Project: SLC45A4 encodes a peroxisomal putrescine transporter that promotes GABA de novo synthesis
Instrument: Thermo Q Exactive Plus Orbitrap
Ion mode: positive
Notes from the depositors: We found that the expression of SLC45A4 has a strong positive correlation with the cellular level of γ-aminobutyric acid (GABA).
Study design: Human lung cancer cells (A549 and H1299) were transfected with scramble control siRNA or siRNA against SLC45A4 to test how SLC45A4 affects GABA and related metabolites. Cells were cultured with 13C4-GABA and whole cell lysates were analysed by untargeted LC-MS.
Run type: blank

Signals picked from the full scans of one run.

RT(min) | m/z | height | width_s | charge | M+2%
8.72 | 185.045 | 3.3e4 | 63 | - | -
8.72 | 187.107 | 2.2e4 | 23 | - | -
8.74 | 359.991 | 2.9e4 | 52 | - | -
8.76 | 372.942 | 2.8e4 | 33 | - | -
8.76 | 437.908 | 2.6e4 | 119 | - | -
8.76 | 91.054 | 2.4e4 | 27 | - | -
8.76 | 398.988 | 2.1e4 | 5 | - | -
8.77 | 274.974 | 2.5e4 | 27 | - | -
8.77 | 481.980 | 2.1e4 | 3 | - | -
8.77 | 138.055 | 2.3e4 | 40 | - | -
8.77 | 315.963 | 2.1e4 | 7 | - | -
8.78 | 340.020 | 2.6e4 | 28 | - | -
8.79 | 457.959 | 4.5e4 | 37 | - | -
8.79 | 95.061 | 2.6e4 | 68 | - | -
8.79 | 172.943 | 2.4e4 | 31 | - | -
8.79 | 118.069 | 2.1e4 | 5 | - | -
8.80 | 155.118 | 2.4e4 | 7 | - | -
8.83 | 137.025 | 2.1e4 | 13 | - | -
8.83 | 97.992 | 4.9e4 | 69 | - | -
8.84 | 259.960 | 2.5e4 | 8 | - | -
8.84 | 377.886 | 2.3e4 | 5 | - | -
8.86 | 85.042 | 2.4e4 | 27 | - | -
8.86 | 536.948 | 2.2e4 | 8 | - | -
8.86 | 478.885 | 2.1e4 | 2 | - | -
8.86 | 183.101 | 2.1e4 | 6 | - | -
8.87 | 117.087 | 2.2e4 | 13 | - | -
8.88 | 266.196 | 2.2e4 | 12 | - | -
8.90 | 117.066 | 2.8e4 | 22 | - | -
8.90 | 138.055 | 2.6e4 | 21 | - | -
8.90 | 368.263 | 2.1e4 | 6 | - | -
8.90 | 497.959 | 2.8e4 | 49 | - | -
8.90 | 162.005 | 2.6e4 | 54 | - | -
8.91 | 380.997 | 2.6e4 | 26 | - | -
8.91 | 141.091 | 2.1e4 | 7 | - | -
8.91 | 162.008 | 2.1e4 | 6 | - | -
8.92 | 176.023 | 3.5e4 | 73 | - | -
8.92 | 444.931 | 2.1e4 | 4 | - | -
8.93 | 342.960 | 2.8e4 | 54 | - | -
8.93 | 88.051 | 2.1e4 | 11 | - | -
8.94 | 176.996 | 3.2e4 | 63 | - | -
8.94 | 478.885 | 2.2e4 | 13 | - | -
8.95 | 133.076 | 2.1e4 | 6 | - | -
8.95 | 158.972 | 2.5e4 | 3 | - | -
8.96 | 174.112 | 2.4e4 | 11 | - | -
8.97 | 249.001 | 2.5e4 | 39 | - | -
8.98 | 181.981 | 4.4e4 | 61 | - | -
8.98 | 112.979 | 4.1e4 | 66 | - | -
8.99 | 225.997 | 3.6e4 | 70 | - | -
8.99 | 127.123 | 2.8e4 | 87 | - | -
8.99 | 76.076 | 2.5e4 | 51 | - | -
8.99 | 249.205 | 2.1e4 | 6 | - | -
8.99 | 309.282 | 2.1e4 | 13 | - | -
9.00 | 115.118 | 4.7e4 | 56 | - | -
9.00 | 184.024 | 2.2e4 | 3 | - | -
9.01 | 198.148 | 2.2e4 | 16 | - | -
9.02 | 396.932 | 2.1e4 | 9 | - | -
9.03 | 245.042 | 3.8e4 | 61 | - | -
9.03 | 296.242 | 2.3e4 | 25 | - | -
9.03 | 142.122 | 2.2e4 | 12 | - | -
9.04 | 202.143 | 2.1e4 | 3 | - | -
9.04 | 398.988 | 2.4e4 | 33 | - | -
9.04 | 163.968 | 2.2e4 | 45 | - | -
9.04 | 165.001 | 2.2e4 | 37 | - | -
9.04 | 185.117 | 2.2e4 | 7 | - | -
9.04 | 267.171 | 2.1e4 | 3 | - | -
9.05 | 98.060 | 2.1e4 | 18 | - | -
9.05 | 486.995 | 2.7e4 | 30 | - | -
9.05 | 158.972 | 2.2e4 | 11 | - | -
9.06 | 131.082 | 2.5e4 | 179 | - | -
9.06 | 91.054 | 2.3e4 | 10 | - | -
9.06 | 73.077 | 2.2e4 | 15 | - | -
9.06 | 266.196 | 2.1e4 | 15 | - | -
9.07 | 162.091 | 2.1e4 | 11 | - | -
9.07 | 167.154 | 2.9e4 | 78 | - | -
9.07 | 159.970 | 2.3e4 | 5 | - | -
9.08 | 265.176 | 3.7e4 | 70 | - | -
9.08 | 296.206 | 2.2e4 | 4 | - | -
9.09 | 173.078 | 4.3e4 | 37 | - | -
9.09 | 112.095 | 4.1e4 | 101 | - | -
9.09 | 98.097 | 2.7e4 | 81 | - | -
9.09 | 101.108 | 2.4e4 | 38 | - | -
9.09 | 186.148 | 2.2e4 | 7 | - | -
9.09 | 209.153 | 2.1e4 | 12 | - | -
9.09 | 219.017 | 5.2e4 | 53 | - | -
9.09 | 362.982 | 2.8e4 | 38 | - | -
9.09 | 184.971 | 2.5e4 | 18 | - | -
9.10 | 602.920 | 2.4e4 | 19 | - | -
9.10 | 142.006 | 2.4e4 | 44 | - | -
9.10 | 249.205 | 2.2e4 | 7 | - | -
9.10 | 244.932 | 2.1e4 | 3 | - | -
9.10 | 140.999 | 2.1e4 | 7 | - | -
9.11 | 141.998 | 4.2e4 | 62 | - | -
9.11 | 84.081 | 3.0e4 | 89 | - | -
9.11 | 204.123 | 2.2e4 | 5 | - | -
9.12 | 141.138 | 3.5e4 | 110 | - | -
9.12 | 114.128 | 3.5e4 | 66 | - | -
9.12 | 139.988 | 3.3e4 | 10 | - | -
9.12 | 229.235 | 2.1e4 | 4 | - | -
9.12 | 380.997 | 2.4e4 | 9 | - | -
9.13 | 184.024 | 2.2e4 | 12 | - | -
9.14 | 189.018 | 3.4e4 | 71 | - | -
9.14 | 273.167 | 3.3e4 | 37 | - | -
9.14 | 436.944 | 2.9e4 | 40 | - | -
9.15 | 578.959 | 4.2e4 | 36 | - | -
9.15 | 196.952 | 2.5e4 | 56 | - | -
9.16 | 341.941 | 2.1e4 | 6 | - | -
9.17 | 678.905 | 2.2e4 | 13 | - | -
9.17 | 137.025 | 2.2e4 | 2 | - | -
9.17 | 266.174 | 2.1e4 | 7 | - | -
9.17 | 195.044 | 2.2e4 | 40 | - | -
9.19 | 520.917 | 3.5e4 | 41 | - | -
9.19 | 202.019 | 2.5e4 | 52 | - | -
9.19 | 536.948 | 2.4e4 | 22 | - | -
9.19 | 155.118 | 2.2e4 | 14 | - | -
9.20 | 301.211 | 2.2e4 | 14 | - | -
9.20 | 596.903 | 2.2e4 | 8 | - | -
9.20 | 187.107 | 2.1e4 | 7 | - | -
9.21 | 368.264 | 2.5e4 | 22 | - | -
9.22 | 478.906 | 2.3e4 | 4 | - | -
9.22 | 240.999 | 5.1e4 | 51 | - | -
9.22 | 157.083 | 2.6e4 | 35 | - | -
9.24 | 229.235 | 2.5e4 | 11 | - | -
9.24 | 337.983 | 4.1e4 | 67 | - | -
9.24 | 219.037 | 2.2e4 | 6 | - | -
9.26 | 229.198 | 2.5e4 | 3 | - | -
9.26 | 323.002 | 2.5e4 | 28 | - | -
9.26 | 240.144 | 2.4e4 | 88 | - | -
9.27 | 142.006 | 2.4e4 | 5 | - | -
9.27 | 88.051 | 2.1e4 | 7 | - | -
9.29 | 91.055 | 2.3e4 | 7 | - | -
9.30 | 147.162 | 4.3e4 | 47 | - | -
9.30 | 584.975 | 2.6e4 | 29 | - | -
9.30 | 184.971 | 2.2e4 | 6 | - | -
9.31 | 137.025 | 2.2e4 | 3 | - | -
9.31 | 310.201 | 2.1e4 | 9 | - | -
9.31 | 177.148 | 2.1e4 | 5 | - | -
9.31 | 296.206 | 2.2e4 | 5 | - | -
9.32 | 360.957 | 2.5e4 | 32 | - | -
9.32 | 478.885 | 2.5e4 | 17 | - | -
9.33 | 362.927 | 3.5e4 | 56 | - | -
9.35 | 173.128 | 2.8e4 | 566 | - | -
9.36 | 444.931 | 2.5e4 | 36 | - | -
9.36 | 103.087 | 2.5e4 | 93 | - | -
9.36 | 162.112 | 2.1e4 | 2 | - | -
9.37 | 91.053 | 2.4e4 | 12 | - | -
9.38 | 142.134 | 2.6e4 | 40 | - | -
9.38 | 154.086 | 2.1e4 | 2 | - | -
9.39 | 164.092 | 2.1e4 | 2 | - | -
9.41 | 358.200 | 2.1e4 | 3 | - | -
9.41 | 345.987 | 2.1e4 | 24 | - | -
9.42 | 85.042 | 2.3e4 | 19 | - | -
9.43 | 169.126 | 2.1e4 | 25 | - | -
9.44 | 329.243 | 2.2e4 | 6 | - | -
9.44 | 91.053 | 2.2e4 | 2 | - | -
9.45 | 424.880 | 2.1e4 | 7 | - | -
9.45 | 322.258 | 2.1e4 | 12 | - | -
9.47 | 142.086 | 2.8e4 | 539 | - | -
9.47 | 164.092 | 2.2e4 | 3 | - | -
9.48 | 91.054 | 2.3e4 | 3 | - | -
9.48 | 117.087 | 2.2e4 | 30 | - | -
9.51 | 380.253 | 2.1e4 | 13 | - | -
9.52 | 116.126 | 3.0e4 | 96 | - | -
9.52 | 164.092 | 2.2e4 | 6 | - | -
9.52 | 91.054 | 2.3e4 | 2 | - | -
9.53 | 355.258 | 2.2e4 | 9 | - | -
9.54 | 103.087 | 2.2e4 | 69 | - | -
9.55 | 227.211 | 2.1e4 | 12 | - | -
9.57 | 360.905 | 3.6e4 | 23 | - | -
9.57 | 296.206 | 2.4e4 | 5 | - | -
9.58 | 85.042 | 2.7e4 | 8 | - | -
9.59 | 364.016 | 2.3e4 | 5 | - | -
9.60 | 319.879 | 2.6e4 | 20 | - | -
9.60 | 341.861 | 2.5e4 | 15 | - | -
9.60 | 183.032 | 2.1e4 | 16 | - | -
9.61 | 306.851 | 4.4e4 | 18 | - | -
9.64 | 91.054 | 2.5e4 | 5 | - | -
9.65 | 246.923 | 3.8e4 | 71 | - | -
9.65 | 95.086 | 2.3e4 | 64 | - | -
9.65 | 227.175 | 2.2e4 | 15 | - | -
9.65 | 137.025 | 2.1e4 | 11 | - | -
9.65 | 85.042 | 2.5e4 | 26 | - | -
9.65 | 218.983 | 2.3e4 | 3 | - | -
9.65 | 187.107 | 2.3e4 | 37 | - | -
9.66 | 240.956 | 2.5e4 | 70 | - | -
9.67 | 173.078 | 2.1e4 | 7 | - | -
9.68 | 286.201 | 2.5e4 | 113 | - | -
9.69 | 357.918 | 3.9e4 | 104 | - | -
9.69 | 398.894 | 2.8e4 | 74 | - | -
9.69 | 177.148 | 2.2e4 | 18 | - | -
9.71 | 480.897 | 2.2e4 | 19 | - | -
9.71 | 88.051 | 2.1e4 | 8 | - | -
9.71 | 91.054 | 2.2e4 | 7 | - | -
9.71 | 222.148 | 2.1e4 | 22 | - | -
9.72 | 95.061 | 2.5e4 | 8 | - | -
9.72 | 183.965 | 2.4e4 | 38 | - | -
9.73 | 164.092 | 2.1e4 | 16 | - | -
9.73 | 114.055 | 2.1e4 | 2 | - | -
9.74 | 141.091 | 2.5e4 | 63 | - | -
9.74 | 130.123 | 2.1e4 | 17 | - | -
9.75 | 267.171 | 2.4e4 | 88 | - | -
9.75 | 270.278 | 2.1e4 | 25 | - | -
9.76 | 183.101 | 2.7e4 | 139 | - | -
9.77 | 184.096 | 2.3e4 | 80 | - | -
9.77 | 388.253 | 2.1e4 | 10 | - | -
9.77 | 165.102 | 2.1e4 | 3 | - | -
9.78 | 189.969 | 2.1e4 | 8 | - | -
9.79 | 186.148 | 2.8e4 | 216 | - | -
9.79 | 408.285 | 2.4e4 | 63 | - | -
9.79 | 301.140 | 2.2e4 | 6 | - | -
9.80 | 251.979 | 4.6e4 | 61 | - | -
9.80 | 301.211 | 2.8e4 | 201 | - | -
9.80 | 374.062 | 2.6e4 | 64 | - | -
9.80 | 101.108 | 2.3e4 | 9 | - | -
9.80 | 239.018 | 2.2e4 | 18 | - | -
9.80 | 464.372 | 2.2e4 | 44 | - | -
9.81 | 232.934 | 3.3e4 | 68 | - | -
9.81 | 266.174 | 2.6e4 | 88 | - | -
9.81 | 329.243 | 2.3e4 | 18 | - | -
9.82 | 372.065 | 3.0e4 | 74 | - | -
9.82 | 248.185 | 2.3e4 | 52 | - | -
9.82 | 117.087 | 2.3e4 | 16 | - | -
9.83 | 285.188 | 3.0e4 | 114 | - | -
9.83 | 310.201 | 2.7e4 | 116 | - | -
9.83 | 132.077 | 2.2e4 | 12 | - | -
9.85 | 98.060 | 2.9e4 | 662 | - | -
9.85 | 91.055 | 2.4e4 | 8 | - | -
9.86 | 384.976 | 2.4e4 | 12 | - | -
9.86 | 169.126 | 2.1e4 | 9 | - | -
9.86 | 101.079 | 2.1e4 | 24 | - | -
9.87 | 211.002 | 2.6e4 | 47 | - | -
9.87 | 156.948 | 3.5e4 | 56 | - | -
9.87 | 235.117 | 2.3e4 | 7 | - | -
9.87 | 251.046 | 2.2e4 | 44 | - | -
9.88 | 80.948 | 2.3e4 | 10 | - | -
9.89 | 264.845 | 2.9e4 | 63 | - | -
9.89 | 246.169 | 2.5e4 | 64 | - | -
9.89 | 138.055 | 2.4e4 | 64 | - | -
9.89 | 172.169 | 3.0e4 | 237 | - | -
9.89 | 355.258 | 2.1e4 | 2 | - | -
9.90 | 180.102 | 2.7e4 | 127 | - | -
9.90 | 193.002 | 2.2e4 | 50 | - | -
9.91 | 117.066 | 3.0e4 | 88 | - | -
9.91 | 157.974 | 2.3e4 | 12 | - | -
9.91 | 243.083 | 2.2e4 | 16 | - | -
9.92 | 238.943 | 2.3e4 | 22 | - | -
9.92 | 167.118 | 2.2e4 | 9 | - | -
9.93 | 224.881 | 2.6e4 | 40 | - | -
9.93 | 198.112 | 2.6e4 | 70 | - | -
9.93 | 97.065 | 2.3e4 | 13 | - | -
9.93 | 230.175 | 2.3e4 | 32 | - | -
9.94 | 273.253 | 3.9e4 | 75 | - | -
9.94 | 209.153 | 2.9e4 | 193 | - | -
9.95 | 174.112 | 2.6e4 | 165 | - | -
9.95 | 218.138 | 2.1e4 | 36 | - | -
9.95 | 163.907 | 2.3e4 | 8 | - | -
9.95 | 344.242 | 2.1e4 | 4 | - | -
9.96 | 432.387 | 2.9e4 | 77 | - | -
9.97 | 342.877 | 3.8e4 | 227 | - | -
9.97 | 173.078 | 2.5e4 | 16 | - | -
9.97 | 210.148 | 2.8e4 | 213 | - | -
9.97 | 202.143 | 2.5e4 | 116 | - | -
9.98 | 189.073 | 2.9e4 | 56 | - | -
9.98 | 264.180 | 2.2e4 | 10 | - | -
9.99 | 134.966 | 3.1e4 | 46 | - | -
9.99 | 402.898 | 3.0e4 | 289 | - | -
9.99 | 322.258 | 2.1e4 | 22 | - | -
10.00 | 91.054 | 2.5e4 | 9 | - | -
10.01 | 222.148 | 2.3e4 | 5 | - | -
10.03 | 350.216 | 3.0e4 | 73 | - | -
10.03 | 218.983 | 2.1e4 | 4 | - | -
10.03 | 123.084 | 3.0e4 | 70 | - | -
10.03 | 186.185 | 2.4e4 | 171 | - | -
10.04 | 200.164 | 2.4e4 | 22 | - | -
10.04 | 137.025 | 2.2e4 | 49 | - | -
10.04 | 227.175 | 2.1e4 | 4 | - | -
10.05 | 179.118 | 2.3e4 | 8 | - | -
10.05 | 254.175 | 2.1e4 | 3 | - | -
10.05 | 173.078 | 2.3e4 | 13 | - | -
10.05 | 164.092 | 2.1e4 | 28 | - | -
10.05 | 273.167 | 2.1e4 | 8 | - | -
10.06 | 278.131 | 2.9e4 | 207 | - | -
10.07 | 85.042 | 2.3e4 | 14 | - | -
10.07 | 229.198 | 2.9e4 | 104 | - | -
10.09 | 323.189 | 2.2e4 | 5 | - | -
10.10 | 289.248 | 2.2e4 | 16 | - | -
10.11 | 358.200 | 2.5e4 | 85 | - | -
10.12 | 101.108 | 2.3e4 | 35 | - | -
10.12 | 329.243 | 2.2e4 | 20 | - | -
10.12 | 251.046 | 2.1e4 | 34 | - | -
10.12 | 267.195 | 2.1e4 | 3 | - | -
10.13 | 169.126 | 2.2e4 | 26 | - | -
10.14 | 185.117 | 2.9e4 | 187 | - | -
10.15 | 257.099 | 2.8e4 | 86 | - | -
10.15 | 130.123 | 2.3e4 | 92 | - | -
10.15 | 101.116 | 2.5e4 | 379 | - | -
10.15 | 91.055 | 2.3e4 | 9 | - | -
10.16 | 198.148 | 2.6e4 | 122 | - | -
10.17 | 154.122 | 2.4e4 | 186 | - | -
10.17 | 238.180 | 2.6e4 | 214 | - | -
10.20 | 179.994 | 2.2e4 | 5 | - | -
10.21 | 98.097 | 2.1e4 | 5 | - | -
10.23 | 165.091 | 2.5e4 | 165 | - | -
10.23 | 301.140 | 2.1e4 | 4 | - | -
10.25 | 266.196 | 2.4e4 | 197 | - | -
10.25 | 345.987 | 2.1e4 | 12 | - | -
10.25 | 188.175 | 2.1e4 | 11 | - | -
10.25 | 175.001 | 2.3e4 | 48 | - | -
10.25 | 380.253 | 2.1e4 | 60 | - | -
10.25 | 118.068 | 2.1e4 | 24 | - | -
10.26 | 84.081 | 2.2e4 | 18 | - | -
10.27 | 109.101 | 2.3e4 | 72 | - | -
10.28 | 91.054 | 2.4e4 | 4 | - | -
10.28 | 189.969 | 2.1e4 | 26 | - | -
10.28 | 480.897 | 2.1e4 | 16 | - | -
10.30 | 114.066 | 2.6e4 | 295 | - | -
10.31 | 306.263 | 3.1e4 | 396 | - | -
10.31 | 214.180 | 2.5e4 | 99 | - | -
10.31 | 187.107 | 2.2e4 | 10 | - | -
10.31 | 91.054 | 2.1e4 | 3 | - | -
10.32 | 204.123 | 2.3e4 | 19 | - | -
10.32 | 247.153 | 2.1e4 | 4 | - | -
10.33 | 118.068 | 2.1e4 | 12 | - | -
10.33 | 237.169 | 2.7e4 | 393 | - | -
10.35 | 101.079 | 2.4e4 | 35 | - | -
10.35 | 155.118 | 2.4e4 | 91 | - | -
10.37 | 218.138 | 2.1e4 | 13 | - | -
10.37 | 85.042 | 2.3e4 | 9 | - | -
10.41 | 138.055 | 2.4e4 | 13 | - | -
10.42 | 102.034 | 3.6e4 | 37 | - | -
10.43 | 91.055 | 2.3e4 | 13 | - | -
10.44 | 322.258 | 2.1e4 | 3 | - | -
10.45 | 225.196 | 2.7e4 | 246 | - | -
10.45 | 240.144 | 2.1e4 | 38 | - | -
10.45 | 246.170 | 2.1e4 | 12 | - | -
10.47 | 95.061 | 2.2e4 | 26 | - | -
10.47 | 187.107 | 2.3e4 | 34 | - | -
10.51 | 388.253 | 2.2e4 | 14 | - | -
10.51 | 85.042 | 2.2e4 | 12 | - | -
10.63 | 220.970 | 2.5e4 | 39 | - | -
10.63 | 91.054 | 2.2e4 | 5 | - | -
10.63 | 78.956 | 2.1e4 | 11 | - | -
10.63 | 450.948 | 2.1e4 | 20 | - | -
10.66 | 85.042 | 2.2e4 | 12 | - | -
10.70 | 141.091 | 2.2e4 | 41 | - | -
10.71 | 307.247 | 2.2e4 | 8 | - | -
10.72 | 342.975 | 2.3e4 | 47 | - | -
10.74 | 95.086 | 2.1e4 | 20 | - | -
10.75 | 196.952 | 2.2e4 | 6 | - | -
10.77 | 256.964 | 2.5e4 | 57 | - | -
10.77 | 109.101 | 2.1e4 | 13 | - | -
10.78 | 91.055 | 2.4e4 | 6 | - | -
10.81 | 364.016 | 2.6e4 | 68 | - | -
10.82 | 137.025 | 2.2e4 | 22 | - | -
10.83 | 240.144 | 2.5e4 | 101 | - | -
10.84 | 520.917 | 2.2e4 | 16 | - | -
10.85 | 256.263 | 2.2e4 | 4 | - | -
10.86 | 85.042 | 2.7e4 | 18 | - | -
10.86 | 388.253 | 2.4e4 | 30 | - | -
10.86 | 118.068 | 2.1e4 | 23 | - | -
10.87 | 147.162 | 2.3e4 | 49 | - | -
10.87 | 209.138 | 2.1e4 | 4 | - | -
10.88 | 368.264 | 2.7e4 | 193 | - | -
10.88 | 91.054 | 2.1e4 | 4 | - | -
10.88 | 218.983 | 2.6e4 | 88 | - | -
10.88 | 182.138 | 2.1e4 | 8 | - | -
10.92 | 95.061 | 2.1e4 | 22 | - | -
10.93 | 101.079 | 2.2e4 | 49 | - | -
10.94 | 193.002 | 2.4e4 | 68 | - | -
10.94 | 196.952 | 2.1e4 | 7 | - | -
10.96 | 179.994 | 2.3e4 | 10 | - | -
10.96 | 322.005 | 2.4e4 | 10 | - | -
11.00 | 91.054 | 2.1e4 | 2 | - | -
11.01 | 118.069 | 2.2e4 | 6 | - | -
11.01 | 301.141 | 2.1e4 | 10 | - | -
11.07 | 335.180 | 4.8e4 | 153 | - | -
11.07 | 254.996 | 2.6e4 | 85 | - | -
11.10 | 197.960 | 2.9e4 | 159 | - | -
11.11 | 91.054 | 2.1e4 | 9 | - | -
11.13 | 149.128 | 5.2e4 | 127 | - | -
11.14 | 85.042 | 2.3e4 | 10 | - | -
11.15 | 180.109 | 3.5e4 | 152 | - | -
11.16 | 239.018 | 2.6e4 | 67 | - | -
11.16 | 251.046 | 2.1e4 | 14 | - | -
11.17 | 238.937 | 4.2e4 | 207 | - | -
11.19 | 309.282 | 2.7e4 | 223 | - | -
11.21 | 131.082 | 2.2e4 | 10 | - | -
11.21 | 229.198 | 2.1e4 | 17 | - | -
11.24 | 117.114 | 3.8e4 | 160 | - | -
11.24 | 301.949 | 2.1e4 | 53 | - | -
11.30 | 141.091 | 2.2e4 | 78 | - | -
11.30 | 198.148 | 2.1e4 | 51 | - | -
11.32 | 118.068 | 2.1e4 | 20 | - | -
11.32 | 296.170 | 2.1e4 | 2 | - | -
11.32 | 286.248 | 3.6e4 | 166 | - | -
11.35 | 296.206 | 2.1e4 | 33 | - | -
11.38 | 373.175 | 4.1e4 | 158 | - | -
11.38 | 109.101 | 2.1e4 | 32 | - | -
11.39 | 265.176 | 2.4e4 | 6 | - | -
11.40 | 362.928 | 3.9e4 | 163 | - | -
11.42 | 229.235 | 2.4e4 | 206 | - | -
